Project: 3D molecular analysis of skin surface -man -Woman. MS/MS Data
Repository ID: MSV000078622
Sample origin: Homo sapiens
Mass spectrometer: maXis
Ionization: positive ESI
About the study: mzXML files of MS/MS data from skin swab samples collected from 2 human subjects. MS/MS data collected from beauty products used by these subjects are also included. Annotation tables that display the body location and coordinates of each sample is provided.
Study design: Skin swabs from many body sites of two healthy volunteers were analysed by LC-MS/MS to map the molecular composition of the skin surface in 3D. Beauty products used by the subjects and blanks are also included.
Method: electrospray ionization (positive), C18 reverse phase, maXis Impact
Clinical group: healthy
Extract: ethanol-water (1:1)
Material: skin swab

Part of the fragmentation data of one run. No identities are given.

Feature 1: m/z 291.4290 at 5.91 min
95.0966:562 115.0057:333 116.1049:448 160.1304:517 161.1400:310 183.1377:448 187.0052:574 198.0681:367 199.0549:367 215.1010:505 221.0471:402 238.0133:390 249.0715:57 249.9986:494 269.0844:517 273.2189:896 273.8342:379 277.0998:69 287.8087:69 289.1197:723 289.1528:999

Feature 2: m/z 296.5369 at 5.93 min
108.0917:942 111.8426:115 112.8991:999 125.1359:788 161.0972:980 161.1402:807 201.1657:672 218.0846:884 257.1520:999 257.2445:557 279.2302:999 290.9359:672 294.2091:749

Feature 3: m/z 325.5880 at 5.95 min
94.0577:569 98.0841:453 111.0928:442 112.8780:674 122.8564:639 125.1047:279 137.0946:453 139.1216:383 141.0990:500 176.9954:418 250.2569:453 269.1470:418 271.1613:337 275.1694:314 281.2919:999 281.3186:686 283.2539:407 284.1452:465 284.2693:349 285.2710:546 285.2933:523 286.1576:465 291.1600:476 304.8831:418 307.1836:291 319.7151:546 321.6781:372 323.2143:372

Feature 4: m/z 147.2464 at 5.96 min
103.9663:412 104.9544:463 105.9510:401 116.8974:433 122.0682:443 122.9623:474 123.9658:556 131.8305:391 131.9641:999 132.0384:154 132.0664:401 134.1776:216 138.1190:433 141.1374:371 145.0305:401

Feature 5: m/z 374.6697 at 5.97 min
134.0876:711 146.1274:545 211.0761:999 224.7719:484 227.0384:636 228.1730:424 260.9688:363 267.1531:848 284.9875:424 294.9572:409 296.1269:666 306.9743:500 311.3047:575 312.3315:424 314.3378:636 315.1637:303 315.2237:515 318.1835:242 327.3007:711 329.1281:560 332.1922:666 336.7182:182 347.0768:151 348.2008:908 354.7165:394 355.2487:530 365.3957:242 372.2499:621

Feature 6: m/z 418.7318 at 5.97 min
101.9858:305 198.1102:233 239.1258:211 255.1682:294 263.0071:278 275.9024:194 290.1118:250 296.3084:266 307.1695:311 312.3229:999 313.3333:183 314.2179:228 319.1922:205 337.1857:211 357.0208:189 358.2021:216 359.0385:183 363.3450:272 379.0555:222 383.3866:272 389.1813:183 391.2406:250 402.9792:311 403.2388:339 403.8228:211 416.7574:239 416.8021:294 418.7295:211

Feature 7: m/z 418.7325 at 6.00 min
132.9703:517 133.0346:571 137.0944:821 137.9857:250 227.1283:642 232.1265:553 251.1008:607 278.1473:946 279.1236:464 295.1963:571 297.2130:642 299.0783:785 312.0140:624 312.2073:482 312.3245:696 328.9727:535 331.9455:821 332.3080:464 351.9527:214 356.9980:678 357.1426:749 357.1710:803 358.1530:553 360.0191:446 374.1560:999 380.1212:357 411.6878:446 416.2740:624

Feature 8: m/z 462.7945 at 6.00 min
175.1316:336 207.1004:254 209.0777:262 223.0779:458 240.9566:410 263.1263:278 270.9382:385 279.1967:319 296.1918:303 317.2082:311 343.1738:352 352.1692:254 356.3498:999 357.3631:278 358.0551:262 364.9317:442 377.1907:344 394.3948:319 395.2763:278 400.3774:303 401.3751:475 418.2206:360 419.1120:336 426.9602:262 439.1898:287 443.1763:369 444.4421:303 461.2645:319

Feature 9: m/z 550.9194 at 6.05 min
238.1117:635 241.1977:459 259.1014:554 267.2605:500 297.3298:689 312.3336:594 319.1496:513 325.1417:621 325.2345:513 338.2460:608 357.1374:500 400.3679:540 437.2619:500 450.2993:581 456.1360:567 460.1217:675 488.4248:918 511.3292:635 517.1670:729 525.7122:783 526.4514:527 535.3350:486 536.3205:513 539.2363:459 547.3745:635 548.3571:554 549.3286:999 549.3777:527

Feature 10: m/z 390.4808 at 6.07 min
81.0638:340 159.0710:500 159.1162:290 203.0268:370 222.9682:999 223.0543:140 223.0989:470 223.1405:290 225.1661:410 233.1585:420 238.0044:430 269.1862:330 321.0540:370 349.0777:390 349.1375:500 351.1996:280 367.1359:699 368.1468:350 372.2847:360 373.1642:360 388.2324:480 388.2625:569 388.3460:340

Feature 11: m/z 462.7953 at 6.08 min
143.1059:638 199.0243:527 283.0196:485 284.1721:597 294.9677:680 300.7427:707 312.3253:555 313.3300:624 338.1693:513 339.2678:610 344.2143:583 351.2070:597 356.3409:541 357.1864:569 377.0096:513 381.1153:500 381.7059:638 397.1420:777 400.3758:541 405.9482:541 418.7054:610 425.0513:638 432.2635:485 434.7572:763 443.1852:597 444.4064:652 460.2201:624 461.2690:999

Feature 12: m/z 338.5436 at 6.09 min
97.9699:897 136.0530:999 185.9269:122 187.1469:815 196.1300:795 237.1059:836 257.0595:815 277.0802:836 295.2209:876 299.0786:510 301.2121:713 310.1756:489 324.8293:673 328.1941:734 336.1868:876

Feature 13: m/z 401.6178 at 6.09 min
97.1034:589 133.9818:307 135.1148:551 136.1272:564 136.9199:525 149.1296:679 159.0861:525 161.1301:512 187.1469:448 209.1239:474 210.0485:410 214.7600:807 239.2357:564 246.0668:423 262.8846:640 283.1668:627 296.2870:602 309.2058:500 310.1476:615 339.2640:589 358.2211:627 359.1442:653 366.2292:500 379.2455:423 383.2816:589 384.2482:461 399.2454:999 399.3612:333

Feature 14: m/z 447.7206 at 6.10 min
82.0717:418 171.1164:350 206.9460:265 247.2103:265 257.1010:282 258.2411:299 259.1242:273 303.1938:376 304.9839:393 325.8269:265 326.1969:384 338.2681:367 355.1476:307 364.2939:410 368.1009:478 372.1004:350 377.2027:273 386.1145:307 387.1786:282 389.3621:307 398.2131:265 404.8946:265 406.1325:299 409.1531:282 413.2276:265 427.3101:290 445.3129:999 446.2184:316

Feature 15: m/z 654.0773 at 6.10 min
120.9936:338 146.0890:324 215.1421:405 233.0674:257 246.9163:344 271.2039:277 283.9172:324 291.0616:263 302.1796:263 303.1349:358 305.2028:317 337.0945:297 338.2643:999 339.2703:506 355.1514:331 376.0328:277 387.0103:331 401.0368:466 469.2048:283 485.8900:364 505.9586:283 572.1456:283 610.6272:412 621.6691:398 629.1619:479 651.3762:452 651.4524:459 652.3312:290

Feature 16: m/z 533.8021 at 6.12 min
123.1167:879 176.1268:999 195.0060:599 250.1058:739 257.0500:739 270.9778:839 350.0894:919 358.2437:659 369.9238:779 370.9308:879 385.9269:699 387.2177:679 409.1451:639 417.1354:939 429.3070:560 434.2014:719 466.9156:699 480.3670:699 493.2631:639 494.3374:779 497.3720:879 499.4240:719 501.3465:819 501.7162:719 510.7716:599 513.2971:639 517.2758:799 531.3746:879

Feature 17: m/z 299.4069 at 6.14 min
116.0043:999 140.9626:433 178.1168:735 199.0467:791 257.2446:452 278.0348:678 282.2838:622 297.2168:660

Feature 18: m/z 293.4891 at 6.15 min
112.0889:234 139.1098:281 151.9219:328 160.1329:999 203.1175:289 214.1191:320 231.1125:437 237.2224:468 241.0341:351 251.1578:390 253.2145:203 264.7621:304 271.1416:507 274.2152:367 277.1754:367 291.1702:320

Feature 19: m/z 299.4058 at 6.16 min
98.9273:506 112.1332:284 141.0856:493 141.1257:456 144.9923:567 166.1359:506 166.8598:395 183.1462:555 186.2175:469 191.1747:592 201.9427:395 206.9205:654 235.2351:444 236.8551:99 239.2370:543 254.0702:345 257.2495:999 257.3242:197 258.2509:444 262.9785:604 283.2274:493

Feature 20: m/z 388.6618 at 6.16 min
105.0687:274 122.8411:176 134.1109:549 174.8345:384 177.1385:439 177.1571:165 217.1810:494 269.2471:999 271.9254:439 285.2566:230 290.0242:428 291.0619:285 300.2774:230 320.9367:351 327.1465:604 332.9183:593 336.8064:143 351.1999:494 358.8883:472 373.1492:329 386.1814:285 387.0733:395

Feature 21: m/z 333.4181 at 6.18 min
119.0860:812 119.9020:562 122.0397:645 135.0039:791 166.0204:812 176.2156:999 197.2462:500 208.1413:687 220.2201:937 229.1931:582 273.1865:645 277.2924:957 287.7889:937 293.2074:479 296.0451:874 296.7815:770 317.2159:874 331.1817:500 331.2215:874 331.3410:957

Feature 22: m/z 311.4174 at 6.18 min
100.0842:235 107.0478:214 115.1211:204 117.0696:178 132.8467:199 135.0450:999 135.1010:136 136.0497:256 150.0714:136 161.1006:220 162.0980:220 179.0607:204 207.2095:146 229.7687:110 235.7785:230 246.1918:167 248.0965:173 263.1785:183 266.9128:241 267.1632:272 272.1714:246 272.2764:214 291.1840:162 309.1360:152 309.1780:261 309.2515:152

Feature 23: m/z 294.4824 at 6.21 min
121.1052:179 139.9581:222 160.1311:999 177.1647:179 179.1483:222 203.9461:108 205.1212:132 212.9764:212 252.9738:137 253.2840:94 258.8551:165 277.2159:547 279.1670:132

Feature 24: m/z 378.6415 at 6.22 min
197.9982:40 199.0129:121 199.9739:135 242.0140:216 243.1543:117 271.0891:99 295.8770:44 297.2399:999 297.6729:84 298.2385:410 298.3392:70 299.2470:139 300.8150:91 307.1172:124 311.2029:135 317.2119:102 324.6893:73 327.8841:48 335.1758:110 335.2341:106 337.2039:128 339.1869:132 362.0795:62 375.4195:55 376.2564:329 376.3143:128 377.1136:124

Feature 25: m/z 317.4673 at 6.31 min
187.1419:191 188.0460:305 197.2180:435 212.9764:122 256.8776:305 260.1178:336 273.1796:320 273.3046:53 279.2202:313 298.2155:183 301.1497:275 311.2766:343 315.1036:290 315.1976:999 315.2228:694

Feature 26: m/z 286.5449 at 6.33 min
103.0776:999 135.0062:649 155.9375:600 198.0793:866 199.2065:450 210.7639:583 217.9846:416 220.2138:882 229.9795:716 243.2224:849 255.2889:683

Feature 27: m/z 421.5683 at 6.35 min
141.9633:54 212.2627:77 228.7924:60 294.2059:67 295.1861:44 309.1916:41 310.1193:46 319.2134:51 322.1919:40 326.1176:43 330.6818:58 341.2639:999 342.2667:321 342.3036:52 343.2780:97 360.0984:51 365.1370:64 369.1204:51 383.1450:49 419.2669:51

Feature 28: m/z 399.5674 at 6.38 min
78.9904:107 82.9952:114 105.0705:97 108.0751:104 110.9711:114 123.1122:107 133.0908:144 135.1008:93 151.0965:241 169.0510:123 215.0397:86 257.2475:100 269.8751:118 283.2637:183 297.2948:86 301.2705:93 313.1466:121 319.2822:999 320.2891:220 332.9939:95 358.1869:90 361.1827:104 367.1012:116 367.3643:88 381.2042:107 387.2761:95 397.1891:100 397.2710:158

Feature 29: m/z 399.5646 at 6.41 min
109.0597:168 125.0979:297 127.1444:239 132.1320:155 237.1424:193 259.0507:232 273.0578:239 273.2649:148 283.2569:819 285.9284:206 296.2910:219 297.2953:309 308.0521:187 309.1355:258 319.2824:999 320.2889:309 339.1573:187 339.2050:213 339.2380:71 342.1720:393 355.2222:155 356.9679:258 361.2696:213 378.1146:342 383.2733:226 390.1707:206 397.1097:77 397.7205:174

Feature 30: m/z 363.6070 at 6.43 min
164.1540:699 177.1089:759 199.0603:619 201.8629:659 213.2171:859 237.7707:559 250.0896:440 256.0457:400 257.2409:819 304.1257:999 319.1100:859 319.1953:500 345.1406:300 349.7091:400 361.1483:719 361.2315:759

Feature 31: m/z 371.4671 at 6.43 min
136.9150:409 217.1891:470 232.1142:421 235.8298:361 257.8475:433 258.2981:169 279.7253:301 283.2598:819 284.2654:505 285.0072:421 304.8929:385 313.1779:301 324.9506:554 325.2663:241 328.1971:349 335.2846:421 340.1911:445 345.7137:217 354.3301:493 362.1736:229 368.9901:433 369.1694:999 369.2614:457 369.3521:939

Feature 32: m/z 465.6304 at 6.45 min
159.1185:87 165.0628:105 168.1984:80 183.0946:92 194.1704:109 209.1150:105 227.9564:83 272.0071:102 291.1935:80 308.1707:117 313.2063:105 333.1389:95 340.1619:102 355.1284:114 365.1406:97 369.2310:97 370.2180:87 382.1446:78 385.2906:999 386.2928:141 387.3036:379 399.1778:85 401.1677:109 418.7250:139 424.1733:85 425.1877:107 443.1762:92 444.2029:83

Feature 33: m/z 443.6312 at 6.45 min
195.1197:184 253.7146:66 257.2474:64 268.0543:54 294.7076:76 301.2669:51 316.9070:53 339.1646:56 342.1536:71 351.1953:59 353.0171:56 362.9390:63 363.3094:999 364.1452:66 364.3104:115 364.3591:63 365.3127:69 379.2334:91 383.1136:49 395.2485:66 397.2484:94 409.2934:66 409.7484:95 425.2927:69 428.3177:63 441.2559:61 441.2893:51 441.7743:82

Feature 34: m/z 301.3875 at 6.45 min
186.9616:452 203.0917:735 229.0360:999 245.1498:999 247.1317:773 258.2631:867 285.1921:679

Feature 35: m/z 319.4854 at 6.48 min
188.1497:799 219.9897:999 229.1267:815 257.1520:430 261.1907:645 261.8695:415 315.8063:92 317.1164:461

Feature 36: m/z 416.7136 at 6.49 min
110.1052:231 121.1074:212 123.0439:170 136.9246:221 175.9858:151 196.0297:188 198.8531:156 199.1169:174 210.1119:231 235.1342:165 243.1172:151 247.2103:198 256.7566:141 257.7905:141 267.8561:165 297.2807:999 298.2831:297 300.2874:188 302.0482:193 325.9778:193 326.9843:273 341.1538:254 354.2297:226 358.2475:156 396.3732:174 398.4077:146 405.1469:170 414.3568:198

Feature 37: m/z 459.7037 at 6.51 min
135.0038:739 140.9130:699 157.1000:979 199.9599:819 221.0385:580 227.0565:939 245.0878:899 286.3528:999 297.7314:300 301.1707:660 303.7760:440 304.2547:420 311.8256:260 327.2217:939 333.1357:719 351.2145:360 365.1335:939 368.3491:380 370.2147:699 390.2380:600 393.7752:440 415.1266:540 419.7603:520 432.2222:719 441.3527:520 443.2564:959 443.3905:759 457.3093:799

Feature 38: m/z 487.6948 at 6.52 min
133.0852:144 175.0974:102 177.1095:91 215.1245:137 243.1357:124 257.2576:109 291.0614:95 302.2763:91 309.2721:100 328.0894:111 329.2183:95 334.6552:124 353.2679:73 354.1734:106 356.7690:86 363.3158:106 365.1409:84 383.1490:75 401.2000:102 407.3370:999 407.3850:75 408.3381:175 413.2153:104 434.2515:86 452.2226:77 480.8204:77 485.2876:257 485.7927:334

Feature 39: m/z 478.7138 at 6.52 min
135.1171:149 157.0824:139 185.0895:149 211.0240:149 212.9357:126 227.1943:145 253.2081:142 259.1337:155 271.1349:126 273.1467:142 311.9825:152 371.1683:142 390.1923:136 405.2071:149 405.2348:158 406.3369:139 408.3847:142 420.2575:191 434.0520:158 434.2594:999 434.9312:139 435.2635:349 436.2627:158 449.2787:155 450.2801:133 464.2961:133 467.2458:171 474.7975:136

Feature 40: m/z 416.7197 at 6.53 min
95.8664:319 119.0994:457 123.0394:266 189.1635:298 202.0923:361 210.1868:479 231.2515:489 236.9894:468 259.1657:436 269.1338:372 281.9895:319 297.2718:999 298.2815:521 301.1705:574 319.2882:329 326.3333:510 330.0997:500 333.1284:276 365.3006:276 366.2861:372 373.1640:627 391.1973:329 399.2935:457 414.2675:532 414.3580:404 414.4902:361 415.0696:287 415.2155:244

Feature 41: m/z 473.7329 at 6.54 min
124.9979:617 133.0851:781 144.0785:744 191.2047:617 201.1629:708 224.0924:690 233.0581:744 259.0760:672 300.1666:599 339.1503:854 357.1975:236 369.1702:763 375.2422:726 403.2388:854 411.3672:91 412.3180:636 426.2043:617 429.1873:672 429.5170:182 434.2620:744 446.2770:545 449.2997:763 451.1318:726 465.7032:999 469.7606:109 471.2630:599 471.3099:563

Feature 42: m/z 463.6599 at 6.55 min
225.1120:654 237.0721:599 255.1651:690 282.0731:999 286.0363:599 288.1633:690 292.2267:581 303.1728:926 305.2096:763 311.0906:744 327.2000:981 333.0957:817 333.2083:690 335.1602:781 355.0612:726 371.1683:563 372.9757:690 375.1998:708 385.2924:781 389.3030:854 391.1855:527 400.0332:581 407.1995:617 442.1343:690 460.7748:708 461.2447:926 461.3002:690 462.0611:708

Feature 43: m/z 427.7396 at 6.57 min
96.0926:112 97.0995:60 123.1145:69 149.0956:78 188.1034:80 199.8587:81 225.9189:69 247.2322:85 309.2836:76 310.2773:72 312.1233:69 315.1392:67 320.8830:71 324.3250:999 324.3993:76 325.3318:243 335.2489:67 361.1831:67 371.1801:101 383.1571:65 396.9042:87 397.2451:92 404.3585:83 405.2070:101 411.3413:80 425.1826:85 425.2958:150 425.9172:67

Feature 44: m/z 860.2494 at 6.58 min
131.0687:671 199.1225:715 209.8727:522 210.1148:715 215.0925:596 221.1391:671 264.1604:730 333.1431:537 342.2204:701 343.0821:537 352.1696:582 357.7657:537 375.2155:537 419.2307:522 429.1628:507 435.2302:596 473.2428:715 480.2364:611 567.2832:745 612.9549:715 628.7230:552 639.3630:522 663.3250:596 665.3733:566 738.6762:566 805.8441:999 856.6640:522 857.8814:522

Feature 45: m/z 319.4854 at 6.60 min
180.1965:491 221.7786:589 240.9940:410 246.9039:557 277.2095:688 279.1905:508 287.0772:754 294.1517:655 317.2052:475 317.2335:999 317.2902:835

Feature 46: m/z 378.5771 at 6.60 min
140.0365:999 141.0406:197 167.0679:141 223.1228:202 227.0956:220 232.9915:192 267.1143:202 296.2915:174 317.2122:188 318.2407:225 330.2952:145 331.0006:211 359.2538:169 376.0870:169

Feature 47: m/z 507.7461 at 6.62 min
79.0099:559 153.0273:799 164.9991:546 165.1346:652 201.1319:533 209.0520:693 217.1485:613 290.1222:599 314.9979:599 320.1492:679 323.2536:533 337.2297:626 375.2385:599 389.7272:746 397.2490:546 421.2290:799 422.2299:999 428.3759:533 447.2528:639 450.1480:533 456.1064:586 462.2153:666 465.1970:559 480.1273:599 489.2681:586 504.3310:533 505.1534:613 505.4141:959

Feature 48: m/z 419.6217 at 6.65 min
127.0346:708 157.1073:890 159.0910:454 199.0634:762 243.1698:799 260.0023:490 279.1005:690 287.1375:726 312.8370:91 329.8142:581 331.3261:781 333.1610:799 354.9076:381 359.2157:908 360.7028:200 362.2877:563 386.0127:309 387.1866:944 399.2179:726 401.2517:708 413.8221:672 414.3646:509 416.3716:399 417.2937:454 417.3868:999

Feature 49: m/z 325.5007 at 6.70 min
98.9847:190 103.1161:293 115.9251:201 122.1013:223 130.0526:266 137.1319:223 152.9610:304 161.1353:293 173.1262:190 173.1445:179 188.1499:239 199.9376:206 230.1247:217 238.9815:261 247.8615:206 254.8540:196 267.2638:217 269.8069:326 285.2787:999 286.2809:261 287.7619:272 289.7091:266 305.1404:190 313.8974:348 317.6979:293 323.1608:223 323.2118:234 323.2502:326

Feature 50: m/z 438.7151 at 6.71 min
96.8723:179 112.9901:224 132.1025:820 135.0178:537 167.0834:716 209.1816:537 226.9488:552 269.2320:656 280.9518:417 281.2453:745 285.2532:477 309.2725:492 315.1748:999 321.2645:566 325.2334:477 328.1547:403 335.2126:581 335.2600:522 348.9403:477 363.6640:537 383.2975:641 395.3680:596 416.2463:447 421.2986:507 423.2610:522 429.6701:224 436.3061:507

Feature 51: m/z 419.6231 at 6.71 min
133.1059:494 192.8839:399 195.1367:353 271.9515:505 273.0320:541 293.1290:552 304.9806:388 309.9866:353 319.1606:505 321.2396:364 324.1916:376 325.2277:517 332.9399:423 333.1578:329 333.9790:588 344.1923:165 348.7360:670 349.7175:306 365.2364:341 371.2224:458 372.9915:423 399.2303:505 400.9215:70 416.3843:153 417.3267:376 417.3777:999
